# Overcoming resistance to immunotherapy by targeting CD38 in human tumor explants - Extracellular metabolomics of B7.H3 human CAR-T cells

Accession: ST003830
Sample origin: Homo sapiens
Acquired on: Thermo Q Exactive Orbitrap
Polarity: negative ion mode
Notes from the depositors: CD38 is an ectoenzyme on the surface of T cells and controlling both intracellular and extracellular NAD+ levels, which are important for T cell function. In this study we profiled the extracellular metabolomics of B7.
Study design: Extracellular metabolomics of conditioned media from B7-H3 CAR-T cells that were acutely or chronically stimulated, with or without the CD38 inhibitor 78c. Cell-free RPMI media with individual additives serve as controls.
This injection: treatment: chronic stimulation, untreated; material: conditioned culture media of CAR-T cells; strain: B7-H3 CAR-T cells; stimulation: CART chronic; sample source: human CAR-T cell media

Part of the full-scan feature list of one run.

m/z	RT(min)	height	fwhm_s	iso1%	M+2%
754.733	18.00	1.5e6	7	-	-
356.374	18.00	1.1e6	10	-	-
815.701	18.00	8.1e5	5	-	-
860.699	18.00	8.1e5	6	-	-
868.685	18.00	6.8e5	5	-	-
322.886	18.00	6.1e5	6	-	-
702.252	18.00	5.2e5	5	-	-
818.717	18.00	3.9e5	6	-	-
576.289	18.00	3.8e5	6	-	-
824.689	18.00	2.9e5	6	-	-
378.864	18.00	2.8e5	9	-	-
701.750	18.02	2.2e6	8	33	-
636.758	18.02	1.8e6	8	25	-
962.640	18.02	1.8e6	8	-	-
469.823	18.02	1.7e6	9	20	-
709.737	18.02	1.3e6	7	29	-
603.771	18.02	1.3e6	9	29	-
417.343	18.02	1.1e6	6	-	-
742.722	18.02	1.1e6	6	-	-
762.721	18.02	1.0e6	7	-	-
162.954	18.02	9.3e5	8	-	-
795.706	18.02	8.9e5	7	44	-
232.924	18.02	7.5e5	20	-	-
394.859	18.02	5.0e5	11	-	-
858.676	18.02	4.4e5	8	-	-
954.653	18.02	4.4e5	5	-	-
790.703	18.02	4.2e5	7	-	-
896.668	18.02	4.2e5	6	-	-
921.668	18.02	4.1e5	6	-	-
312.893	18.02	3.3e5	10	-	-
286.896	18.02	2.8e5	13	-	-
856.676	18.03	2.8e6	8	-	-
750.711	18.03	2.6e6	9	20	-
328.888	18.03	2.1e6	11	-	-
656.753	18.03	1.7e6	6	29	-
689.741	18.03	1.7e6	8	38	-
583.775	18.03	1.6e6	8	32	-
684.739	18.03	1.4e6	8	-	-
302.890	18.03	1.4e6	10	-	-
697.728	18.03	1.3e6	7	33	-
